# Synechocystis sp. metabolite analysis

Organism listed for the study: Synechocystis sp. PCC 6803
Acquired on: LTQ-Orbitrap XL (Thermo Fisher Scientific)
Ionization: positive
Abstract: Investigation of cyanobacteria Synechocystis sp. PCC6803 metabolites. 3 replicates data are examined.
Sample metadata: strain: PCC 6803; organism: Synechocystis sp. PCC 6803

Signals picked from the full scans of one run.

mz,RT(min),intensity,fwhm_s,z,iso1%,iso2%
820.1519,0.09,8.2e4,23,-,-,-
420.9406,0.09,6.5e4,8,-,-,-
810.4586,0.54,1.0e5,14,-,-,-
494.5737,0.54,3.7e4,16,-,-,-
310.0061,0.62,7.7e4,28,-,-,-
1290.6369,0.70,3.9e4,37,-,-,-
1448.7849,0.73,5.0e4,32,-,-,-
451.5532,0.73,3.9e4,23,-,-,-
781.9043,0.77,3.3e4,56,-,-,-
811.9524,0.77,3.2e4,30,-,-,-
810.4834,0.81,5.1e4,30,-,-,-
416.2003,0.84,3.5e4,34,-,-,-
563.3395,0.96,7.4e4,72,-,-,-
1447.7820,1.00,1.7e5,18,-,-,-
810.3801,1.00,1.7e5,118,2,92,-
1450.8059,1.00,1.6e5,73,1,88,-
1447.4475,1.00,1.4e5,18,-,-,-
310.0053,1.00,1.0e5,45,-,-,-
609.3021,1.00,9.7e4,77,-,-,-
535.6052,1.00,9.4e4,16,3,58,-
404.7064,1.00,9.4e4,14,-,-,-
1118.7228,1.00,8.1e4,20,-,-,-
810.4901,1.00,7.2e4,63,2,77,-
1256.5320,1.00,6.9e4,27,-,-,-
891.9412,1.00,6.4e4,15,-,-,-
1117.6133,1.00,6.3e4,23,-,-,-
810.3444,1.00,6.3e4,120,2,93,-
1223.6771,1.00,5.9e4,73,-,-,-
878.4408,1.00,5.6e4,23,-,-,-
995.9563,1.00,5.5e4,9,-,-,-
1623.8308,1.00,5.1e4,48,-,-,-
819.9017,1.00,4.5e4,36,-,-,-
1196.9216,1.00,4.3e4,36,-,-,-
819.9130,1.00,4.3e4,38,-,-,-
892.3716,1.00,4.3e4,18,-,-,-
236.1776,1.00,4.2e4,11,-,-,-
1204.2493,1.00,4.1e4,11,-,-,-
788.9106,1.00,3.9e4,48,-,-,-
826.4098,1.00,3.8e4,34,-,-,-
1331.5479,1.00,3.6e4,22,1,100,-
816.6586,1.00,3.5e4,36,-,-,-
609.3297,1.00,3.4e4,48,-,-,-
567.5873,1.00,3.4e4,58,-,-,-
810.8271,1.00,3.4e4,52,-,-,-
642.2740,1.00,3.3e4,39,-,-,-
811.0222,1.00,3.3e4,50,3,97,-
608.2737,1.00,3.2e4,79,-,-,-
587.3035,1.03,1.1e5,52,3,63,-
308.9980,1.07,3.4e4,31,-,-,-
802.3988,1.07,3.1e4,13,-,-,-
609.2344,1.22,4.0e4,22,-,-,-
984.9697,1.33,7.6e4,47,-,-,-
810.4415,1.37,1.3e5,50,-,-,-
810.3297,1.41,4.0e4,56,-,-,-
554.5913,1.53,3.6e4,52,-,-,-
503.9053,1.56,7.1e4,29,-,-,-
810.5225,1.56,3.8e4,18,-,-,-
810.7995,1.56,3.2e4,88,-,-,-
609.3032,1.60,7.8e4,75,-,-,-
460.8848,1.60,7.6e4,15,-,-,-
609.2567,1.60,7.2e4,61,-,-,-
609.2547,1.60,7.2e4,30,-,-,-
811.4493,1.60,7.2e4,52,-,-,-
810.4639,1.60,6.6e4,43,2,84,-
312.0038,1.60,4.4e4,86,-,-,-
1123.6101,1.60,3.3e4,56,-,-,-
574.3367,1.60,3.2e4,65,-,-,-
843.3865,1.60,3.2e4,18,-,-,-
819.9023,1.64,5.0e4,17,1,53,-
1123.6333,1.64,4.3e4,15,-,-,-
605.8205,1.64,3.6e4,16,-,-,-
816.6587,1.64,3.2e4,50,-,-,-
1448.1164,1.71,1.8e5,15,-,-,-
310.0053,1.71,6.7e4,59,-,-,-
1088.8806,1.71,4.0e4,59,-,-,-
554.9266,1.71,3.6e4,22,-,-,-
810.8738,1.85,9.4e4,22,-,-,-
563.3395,1.93,7.6e4,32,-,-,-
310.0064,1.93,6.3e4,14,-,-,-
816.1568,1.97,5.7e4,9,-,-,-
847.3764,1.97,5.4e4,23,-,-,-
610.2670,2.05,3.2e4,72,-,-,-
817.4218,2.13,3.6e4,96,-,-,-
831.9037,2.20,6.0e4,43,-,-,-
810.4736,2.20,5.6e4,76,-,-,-
1290.6369,2.20,4.3e4,23,-,-,-
1137.5364,2.20,3.8e4,25,-,-,-
920.1576,2.20,3.8e4,31,1,92,-
1196.9220,2.20,3.6e4,66,-,-,-
878.3755,2.20,3.4e4,109,-,-,-
309.9916,2.28,6.2e4,18,-,-,-
609.3274,2.32,3.4e4,52,-,-,-
1447.1134,2.35,8.4e4,15,-,-,-
810.8458,2.35,4.9e4,27,-,-,-
810.5244,2.35,3.7e4,20,-,-,-
1225.5794,2.35,3.5e4,31,-,-,-
609.2344,2.35,3.4e4,22,-,-,-
810.8743,2.43,1.1e5,27,-,-,-
875.4477,2.50,7.8e4,18,-,-,-
810.3453,2.50,5.7e4,79,2,95,-
920.8260,2.50,5.1e4,15,-,-,-
533.7665,2.50,4.5e4,9,-,-,-
554.5910,2.50,4.3e4,36,-,-,-
1226.0808,2.50,3.2e4,40,-,-,-
310.9948,2.50,3.2e4,63,-,-,-
1119.1164,2.50,3.2e4,40,-,-,-
811.4739,2.50,3.2e4,36,-,-,-
819.9017,2.57,3.3e4,18,-,-,-
609.3012,2.76,9.4e4,79,-,-,-
810.9420,2.80,1.6e5,85,1,25,-
310.0061,2.84,1.1e5,11,-,-,-
308.0092,2.84,8.2e4,11,-,-,-
309.9885,2.84,7.1e4,20,-,-,-
307.9920,2.84,6.8e4,85,-,-,-
235.1850,2.84,4.8e4,60,-,-,-
424.9349,2.84,4.5e4,56,-,-,-
312.0027,2.84,4.5e4,36,-,-,-
820.9031,2.84,4.0e4,11,-,-,-
563.8380,2.84,3.9e4,56,-,-,-
810.5181,2.84,3.5e4,54,2,80,-
1124.7397,2.84,3.5e4,43,-,-,-
811.4903,2.84,3.3e4,157,-,-,-
810.3619,2.98,5.9e4,69,-,-,-
810.8875,3.05,1.2e5,40,-,-,-
1104.7055,3.05,1.2e5,12,-,-,-
1447.4477,3.05,1.2e5,53,1,84,-
609.2617,3.05,1.0e5,59,-,-,-
192.0477,3.05,8.9e4,297,-,-,-
1620.4908,3.05,7.9e4,14,-,-,-
1119.7261,3.05,6.7e4,12,-,-,-
1448.7846,3.05,5.4e4,56,-,-,-
1912.6051,3.05,5.1e4,14,-,-,-
920.1577,3.05,4.9e4,21,-,-,-
1912.1064,3.05,4.7e4,14,1,68,-
810.4984,3.05,4.5e4,33,2,92,-
1128.6922,3.05,4.4e4,21,-,-,-
541.9486,3.05,4.2e4,17,-,-,-
781.9041,3.05,4.1e4,16,-,-,-
190.1091,3.05,3.8e4,38,-,-,-
996.9584,3.05,3.7e4,74,-,-,-
875.9485,3.05,3.6e4,20,-,-,-
867.4352,3.05,3.4e4,29,-,-,-
810.8206,3.05,3.3e4,67,-,-,-
802.4026,3.05,3.3e4,18,-,-,-
1137.6943,3.05,3.2e4,14,-,-,-
1254.5345,3.09,1.7e5,214,-,-,-
563.3398,3.09,9.5e4,40,-,-,-
1123.7202,3.09,6.4e4,113,-,-,-
810.4641,3.09,6.0e4,78,-,-,-
1004.4446,3.09,5.6e4,9,-,-,-
1621.1597,3.09,5.3e4,14,-,-,-
310.0074,3.09,4.6e4,7,-,-,-
839.9279,3.09,4.3e4,38,-,-,-
886.8863,3.09,4.0e4,16,-,-,-
609.2361,3.09,3.9e4,29,-,-,-
608.2741,3.09,3.6e4,27,-,-,-
406.9464,3.09,3.5e4,20,-,-,-
412.2041,3.13,4.4e4,40,-,-,-
554.5985,3.13,3.5e4,29,-,-,-
609.2321,3.17,3.4e4,51,-,-,-
609.3019,3.32,1.1e5,43,1,32,-
811.4479,3.32,8.5e4,94,-,-,-
609.2547,3.32,8.3e4,36,-,-,-
466.5451,3.32,6.9e4,27,-,-,-
810.3470,3.32,6.7e4,44,2,101,-
810.4890,3.32,6.4e4,9,2,93,-
312.0026,3.32,4.8e4,41,-,-,-
609.3150,3.32,4.2e4,18,-,-,-
494.9084,3.32,3.9e4,22,-,-,-
235.1856,3.32,3.1e4,41,-,-,-
810.9742,3.35,5.4e4,68,2,66,-
1123.6168,3.35,5.3e4,45,-,-,-
819.9021,3.35,4.9e4,32,-,-,-
609.3286,3.35,4.6e4,56,-,-,-
816.4079,3.35,4.6e4,18,-,-,-
881.3816,3.35,4.5e4,34,-,-,-
810.8319,3.35,4.4e4,61,-,-,-
610.3037,3.35,4.1e4,89,-,-,-
609.2345,3.35,3.9e4,30,-,-,-
816.1576,3.35,3.7e4,16,-,-,-
811.8810,3.35,3.4e4,41,-,-,-
327.1787,3.35,3.3e4,63,-,-,-
1283.9787,3.35,3.2e4,41,-,-,-
811.4575,3.47,6.6e4,72,-,-,-
810.3873,3.51,1.4e5,29,1,62,-
810.4875,3.51,6.0e4,25,-,-,-
309.9901,3.51,5.5e4,34,-,-,-
1124.6349,3.51,3.5e4,97,-,-,-
810.8610,3.58,5.9e4,34,-,-,-
424.6842,3.58,5.8e4,25,-,-,-
412.2046,3.58,4.4e4,23,-,-,-
533.7663,3.58,4.4e4,9,-,-,-
867.9376,3.58,3.4e4,45,-,-,-
811.9473,3.58,3.4e4,48,-,-,-
746.3856,3.58,3.2e4,18,-,-,-
312.0036,3.70,4.6e4,41,-,-,-
307.9940,3.73,5.3e4,20,-,-,-
1621.4924,3.73,4.9e4,25,-,-,-
235.1855,3.73,3.5e4,71,-,-,-
1196.9208,3.73,3.5e4,20,-,-,-
810.8428,3.96,5.2e4,87,-,-,-
572.5787,3.99,3.3e4,69,-,-,-
555.2671,4.03,7.2e4,81,-,-,-
1449.1177,4.03,4.0e4,49,-,-,-
504.5740,4.03,3.9e4,22,-,-,-
608.2732,4.03,3.5e4,33,-,-,-
456.8791,4.14,3.8e4,45,-,-,-
810.3639,4.18,9.3e4,18,2,88,-
816.9087,4.18,4.3e4,18,-,-,-
1911.6041,4.18,4.3e4,30,-,-,-
843.3874,4.18,3.6e4,42,-,-,-
810.8778,4.22,1.5e5,11,1,17,-
811.3787,4.22,7.4e4,18,-,-,-
609.3082,4.22,7.0e4,20,-,-,-
1123.6204,4.22,6.1e4,14,1,55,-
1123.7202,4.22,6.1e4,37,1,55,-
810.4937,4.22,5.6e4,34,2,95,-
309.9896,4.22,5.5e4,12,-,-,-
803.4040,4.22,4.0e4,63,-,-,-
1123.7502,4.22,3.7e4,23,-,-,-
810.5272,4.22,3.6e4,55,3,227,-
610.2614,4.22,3.2e4,22,-,-,-
985.4712,4.26,9.3e4,14,-,-,-
174.0549,4.26,6.5e4,39,-,-,-
1290.6361,4.26,6.4e4,14,1,58,-
310.0061,4.26,6.1e4,36,-,-,-
1448.7844,4.26,5.9e4,51,-,-,-
851.3858,4.26,5.0e4,40,-,-,-
699.2263,4.26,4.9e4,25,-,-,-
424.6841,4.26,4.8e4,14,-,-,-
848.3771,4.26,4.2e4,14,-,-,-
810.5016,4.26,3.9e4,44,2,63,-
1665.8993,4.26,3.6e4,44,-,-,-
1204.2485,4.26,3.5e4,35,-,-,-
881.3810,4.26,3.3e4,27,-,-,-
892.3725,4.26,3.3e4,44,-,-,-
421.1902,4.26,3.3e4,17,-,-,-
435.1447,4.26,3.2e4,10,-,-,-
609.2373,4.26,3.1e4,47,-,-,-
307.9938,4.30,4.2e4,55,-,-,-
312.0032,4.30,3.6e4,24,-,-,-
886.8865,4.30,3.4e4,49,-,-,-
810.9428,4.43,1.5e5,39,-,-,-
555.6014,4.43,7.8e4,28,-,-,-
810.4782,4.43,6.4e4,35,-,-,-
830.8920,4.43,5.9e4,22,2,100,-
410.9408,4.43,5.3e4,38,-,-,-
563.8362,4.43,5.3e4,22,-,-,-
1620.1557,4.43,4.8e4,22,-,-,-
1197.5897,4.43,4.6e4,5,-,-,-
802.4013,4.43,4.4e4,13,-,-,-
985.9724,4.43,4.2e4,91,-,-,-
781.9039,4.43,3.9e4,44,-,-,-
1665.3979,4.43,3.6e4,44,-,-,-
679.8169,4.43,3.5e4,19,-,-,-
984.3113,4.43,3.5e4,55,-,-,-
605.8207,4.43,3.2e4,38,-,-,-
312.0025,4.46,3.4e4,16,-,-,-
270.9510,4.51,3.5e4,30,-,-,-
310.0061,4.58,7.9e4,14,-,-,-
461.2191,4.58,6.8e4,12,-,-,-
1136.5335,4.58,6.3e4,17,-,-,-
504.2397,4.58,6.1e4,29,-,-,-
1141.6579,4.58,5.4e4,319,-,-,-
572.9132,4.58,4.3e4,33,-,-,-
810.8468,4.58,4.2e4,34,-,-,-
889.8953,4.58,4.2e4,29,-,-,-
810.3130,4.58,4.0e4,60,2,93,-
406.9464,4.58,3.9e4,39,-,-,-
870.3868,4.58,3.7e4,14,-,-,-
494.9081,4.62,4.2e4,62,-,-,-
308.0092,4.73,5.0e4,20,-,-,-
554.9262,4.73,3.2e4,66,-,-,-
1124.7332,4.73,3.2e4,67,-,-,-
809.4098,4.81,4.6e4,17,-,-,-
308.0071,4.82,6.0e4,29,-,-,-
810.4871,4.82,5.8e4,29,1,40,-
609.2408,4.82,5.1e4,11,-,-,-
451.5531,4.82,3.2e4,31,-,-,-
843.8892,4.84,3.6e4,30,-,-,-
1129.1061,4.84,3.4e4,20,-,-,-
309.9904,4.88,3.8e4,9,-,-,-
563.3397,4.95,8.4e4,37,-,-,-
352.1126,5.03,2.4e5,10,-,-,-
415.9505,5.03,2.3e5,10,-,-,-
839.4953,5.12,1.1e5,16,1,50,-
284.0183,5.12,9.9e4,16,-,-,-
842.5134,5.12,9.0e4,22,-,-,-
1132.7382,5.12,6.1e4,79,-,-,-
1123.7172,5.12,5.1e4,34,-,-,-
376.0260,5.12,4.0e4,119,-,-,-
179.0637,5.17,2.0e5,285,-,-,-
184.1120,5.17,1.9e5,22,-,-,-
836.5265,5.17,1.4e5,12,-,-,-
779.5073,5.17,1.0e5,12,-,-,-
759.4808,5.17,9.3e4,16,1,51,-
857.5052,5.17,7.4e4,16,-,-,-
282.2215,5.17,5.7e4,323,-,-,-
833.5064,5.22,2.1e5,16,-,-,-
621.3761,5.22,1.7e5,13,-,-,-
667.4180,5.22,1.4e5,13,-,-,-
761.4964,5.22,1.4e5,12,1,51,-
808.4954,5.22,1.1e5,16,-,-,-
159.1128,5.22,9.0e4,48,-,-,-
849.4992,5.22,5.3e4,16,-,-,-
471.3314,5.22,5.1e4,19,-,-,-
1188.7644,5.22,4.9e4,22,1,91,-
820.5338,5.28,2.3e5,10,-,-,-
851.5311,5.28,2.1e5,16,-,-,-
763.4995,5.28,2.1e5,13,-,-,-
769.5469,5.28,2.0e5,10,-,-,-
783.5256,5.28,1.9e5,16,1,37,-
795.5025,5.28,1.9e5,10,-,-,-
607.4931,5.28,1.6e5,16,-,-,-
799.5207,5.28,1.6e5,16,1,54,-
777.4916,5.28,1.5e5,16,-,-,-
204.0865,5.28,1.5e5,13,-,-,-
793.4868,5.28,1.4e5,10,-,-,-
785.5415,5.28,1.4e5,16,-,-,-
837.5218,5.28,1.3e5,10,-,-,-
396.3470,5.28,1.2e5,13,-,-,-
781.5102,5.28,1.1e5,13,-,-,-
801.5366,5.28,1.1e5,19,-,-,-
776.4791,5.28,9.9e4,10,-,-,-
669.4573,5.28,8.1e4,13,-,-,-
629.4258,5.28,7.8e4,13,-,-,-
711.4334,5.28,5.4e4,10,-,-,-
749.5204,5.34,2.3e5,13,1,53,-
587.4670,5.34,2.2e5,13,-,-,-
948.6253,5.34,2.1e5,10,-,-,-
985.5714,5.34,1.8e5,13,-,-,-
937.5860,5.34,1.8e5,10,-,-,-
926.5554,5.34,1.8e5,10,-,-,-
979.5848,5.34,1.7e5,19,1,55,-
886.5374,5.34,1.7e5,10,-,-,-
749.4318,5.34,1.6e5,10,-,-,-
962.6050,5.34,1.5e5,10,-,-,-
930.6149,5.34,1.5e5,10,-,-,-
603.4618,5.34,1.5e5,16,1,52,-
898.5012,5.34,1.5e5,10,-,-,-
587.3791,5.34,1.4e5,13,-,-,-
966.6381,5.34,1.4e5,10,-,-,-
328.2844,5.34,1.4e5,13,-,-,-
701.3507,5.34,1.2e5,10,-,-,-
953.5814,5.34,1.1e5,10,-,-,-
621.4724,5.34,1.1e5,19,-,-,-
959.5578,5.34,1.0e5,10,-,-,-
507.4043,5.34,9.8e4,13,-,-,-
378.0429,5.34,8.7e4,97,-,-,-
1088.5610,5.34,8.5e4,13,-,-,-
627.4104,5.34,7.1e4,13,-,-,-
465.3573,5.34,6.1e4,19,-,-,-
858.4514,5.34,5.3e4,21,-,-,-
1351.3666,5.39,2.0e5,15,2,127,-
812.4635,5.39,1.5e5,15,-,-,-
987.5876,5.39,1.3e5,16,-,-,-
996.6120,5.39,1.2e5,16,-,-,-
684.4081,5.39,1.1e5,12,-,-,-
1362.8584,5.39,8.5e4,15,-,-,-
381.3473,5.39,8.3e4,19,-,-,-
1001.5660,5.39,7.3e4,18,1,79,-
325.2161,5.39,6.6e4,15,-,-,-
622.3876,5.39,6.5e4,19,-,-,-
1133.7423,5.39,5.0e4,25,-,-,-
1360.8820,5.39,3.7e4,26,-,-,-
1070.5957,5.44,1.9e5,15,1,60,-
411.3579,5.44,1.3e5,18,-,-,-
806.4228,5.44,9.6e4,9,-,-,-
286.3103,5.44,8.9e4,9,-,-,-
1360.3820,5.44,7.3e4,18,-,-,-
1363.3602,5.44,6.9e4,9,-,-,-
1003.5815,5.49,2.2e5,20,1,52,-
400.3419,5.49,2.2e5,15,-,-,-
416.3634,5.49,1.5e5,15,-,-,-
786.4480,5.49,1.2e5,15,-,-,-
418.3788,5.49,1.1e5,12,-,-,-
480.4157,5.49,9.9e4,17,-,-,-
907.2566,5.49,6.2e4,20,-,-,-
381.2421,5.49,6.0e4,15,-,-,-
796.4698,5.49,6.0e4,43,-,-,-
462.4052,5.49,5.9e4,17,-,-,-
510.2765,5.49,4.9e4,17,-,-,-
907.5904,5.49,4.6e4,18,-,-,-
510.4264,5.49,4.2e4,32,-,-,-
810.3775,5.49,3.9e4,17,-,-,-
616.4071,5.49,3.3e4,94,-,-,-
1301.7135,5.49,3.3e4,23,-,-,-
297.2899,5.54,2.0e5,14,-,-,-
826.5675,5.54,1.8e5,39,1,53,-
402.3576,5.54,1.5e5,14,-,-,-
300.1553,5.54,1.2e5,12,-,-,-
597.3033,5.54,1.0e5,17,-,-,-
392.3633,5.54,1.0e5,14,-,-,-
860.4664,5.54,7.1e4,23,-,-,-
466.4001,5.54,5.3e4,23,-,-,-
747.5166,5.54,4.9e4,20,-,-,-
300.2531,5.54,4.4e4,12,-,-,-
636.4944,5.54,3.6e4,14,-,-,-
1123.7183,5.54,3.6e4,78,-,-,-
828.5836,5.59,2.3e5,29,1,52,16
